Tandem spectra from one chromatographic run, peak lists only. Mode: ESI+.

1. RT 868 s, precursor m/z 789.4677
strong (>30%): 414.2153
medium (5-30%): 398.2410 414.2382 415.2182
weak (<5%): 113.8688 395.1495 476.0654 639.8458 676.1713 686.0005 789.4606

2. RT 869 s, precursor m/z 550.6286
strong (>30%): 550.6285
weak (<5%): 550.3429

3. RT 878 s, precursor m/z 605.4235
strong (>30%): 605.4224
weak (<5%): 72.9236 77.9551 88.8866 113.8685 166.1747 167.1254 209.1797 288.0068 289.9232 476.0289 476.0673 524.2990

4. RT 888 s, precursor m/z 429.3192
strong (>30%): 429.3187
weak (<5%): 84.0807 219.1338 343.2221

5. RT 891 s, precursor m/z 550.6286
strong (>30%): 550.6277
weak (<5%): 455.4805

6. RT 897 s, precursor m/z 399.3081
strong (>30%): 399.3072
weak (<5%): 317.2055 381.3110

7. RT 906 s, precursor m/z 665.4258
strong (>30%): 665.4222
medium (5-30%): 115.0867 153.0036 171.0140 407.3017
weak (<5%): 61.0499 89.9687 133.0001 138.1768 154.1666 155.0188 193.0039 193.8287 251.0829 295.2521 309.2787 370.2495 391.3057 460.2650 463.2004 577.6183

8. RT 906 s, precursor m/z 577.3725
strong (>30%): 577.3706
weak (<5%): 63.9646 69.0084 99.1375 113.8671 129.1237 157.1761 167.9029 180.9556 203.8165 224.2112 450.7321 451.9044 455.4758 474.3579 474.7630

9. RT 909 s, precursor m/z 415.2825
strong (>30%): 84.0807 89.0596 119.0855 133.0858 201.1233 219.1337 374.3020

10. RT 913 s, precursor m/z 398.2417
strong (>30%): 398.2402

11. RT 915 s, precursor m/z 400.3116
strong (>30%): 400.3114
weak (<5%): 311.2948

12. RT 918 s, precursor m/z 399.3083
strong (>30%): 398.2415 399.2446 399.3072

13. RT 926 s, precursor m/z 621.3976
strong (>30%): 621.3964
medium (5-30%): 115.0865
weak (<5%): 74.0918 116.0836 178.9049 365.3166 379.3310 446.3492 455.4923 480.6993 494.8278 498.6064 506.9319 509.7519 516.4407

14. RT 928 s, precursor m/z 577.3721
strong (>30%): 577.3706
weak (<5%): 53.9695 67.9354 89.9683 95.0853 100.0368 132.0043 140.0260 189.7871 259.2060 283.0567 290.1023 293.1725 338.7553 455.4629

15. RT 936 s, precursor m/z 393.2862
strong (>30%): 311.1262 376.2590
weak (<5%): 142.9384

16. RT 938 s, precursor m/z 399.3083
strong (>30%): 399.3067
weak (<5%): 231.1126

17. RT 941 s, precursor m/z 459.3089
strong (>30%): 459.3073
weak (<5%): 50.9179 62.9471 89.0596 89.9679 97.0915 113.0181 113.8647 116.0706 133.0855 151.1499 156.1460 166.9635 201.1232 265.2967 287.0361 381.1246 381.3156 386.7818 399.3292

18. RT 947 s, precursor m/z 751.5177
strong (>30%): 751.5186
weak (<5%): 58.0147 72.8769 113.8706 181.0239 193.0405 250.7986 260.1314 260.1912 306.7265 455.4712 455.4999 463.8556 470.8981 476.6934 626.0646 635.9204 641.5937

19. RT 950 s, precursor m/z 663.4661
strong (>30%): 663.4650
medium (5-30%): 495.2666 551.3284
weak (<5%): 82.0511 82.9460 103.1275 113.8731 130.0252 301.6710 439.2038 455.4846 474.9505 474.9859 496.2688 521.3913 552.3341 560.3074 607.3893 624.6511 653.6227

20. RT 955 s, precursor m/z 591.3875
strong (>30%): 591.3870
weak (<5%): 89.0597 133.0860

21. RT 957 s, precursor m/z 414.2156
strong (>30%): 413.3241 414.2148
medium (5-30%): 414.3264

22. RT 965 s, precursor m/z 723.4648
strong (>30%): 723.4639
weak (<5%): 89.0596 89.9687 118.0718 118.0803 124.0262 171.9080 206.1222 348.0084 365.3432 367.1538 406.2675 455.4600 463.2083 474.5612 539.8926 547.9265 548.3455 626.9198

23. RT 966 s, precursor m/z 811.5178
strong (>30%): 811.5123
medium (5-30%): 63.0176 89.0593 93.1003 122.9967 146.1515 160.8511 393.8390 409.8246 455.4667 509.1181 732.3174 778.2537 809.7112

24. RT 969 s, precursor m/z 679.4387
strong (>30%): 679.4374
weak (<5%): 53.9130 72.8772 86.9228 89.0596 133.0858 162.1826 303.6945 322.1317 399.4287 455.4871 510.2188 641.2357

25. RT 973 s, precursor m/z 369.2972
strong (>30%): 369.2964
weak (<5%): 88.0756 106.0861 329.2065

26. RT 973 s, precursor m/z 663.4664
strong (>30%): 495.2658 551.3279 663.4644
medium (5-30%): 439.2031 496.2683 552.3306 607.3911

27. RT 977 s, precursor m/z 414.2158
strong (>30%): 414.2144
medium (5-30%): 413.3237 414.3262

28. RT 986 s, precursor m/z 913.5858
strong (>30%): 913.5852
medium (5-30%): 282.2790 398.2421 414.2155 517.3514 545.4010 561.3754 589.4279 605.4013 633.4542 649.4280 737.4798
weak (<5%): 376.2604 457.3503 501.3772 540.4482 550.6270 606.4094 628.5009 634.4564 693.4547 809.7592

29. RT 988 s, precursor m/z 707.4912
strong (>30%): 707.4909
medium (5-30%): 72.8771 113.8714 138.0174 205.7658 215.2596 242.0395 311.8383 324.6693 341.3562 399.2101 455.4911 646.1459

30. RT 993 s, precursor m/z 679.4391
strong (>30%): 679.4373
weak (<5%): 50.0726 60.9931 86.0499 101.9585 146.0535 231.2805 337.8598 455.4813 466.1750 474.2851 645.6041

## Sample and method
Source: Micromonospora chokoriensis
Acquired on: Q Exactive
Sample: extract: Bligh and Dyer extraction, lower layer, methanol reconstituted; medium: A1 agar; method: Q Exactive
Project: Micromonospora DesFerrioxamines
Keywords: Micromonospora, Desferrioxamine, Ferrioxamine
MassIVE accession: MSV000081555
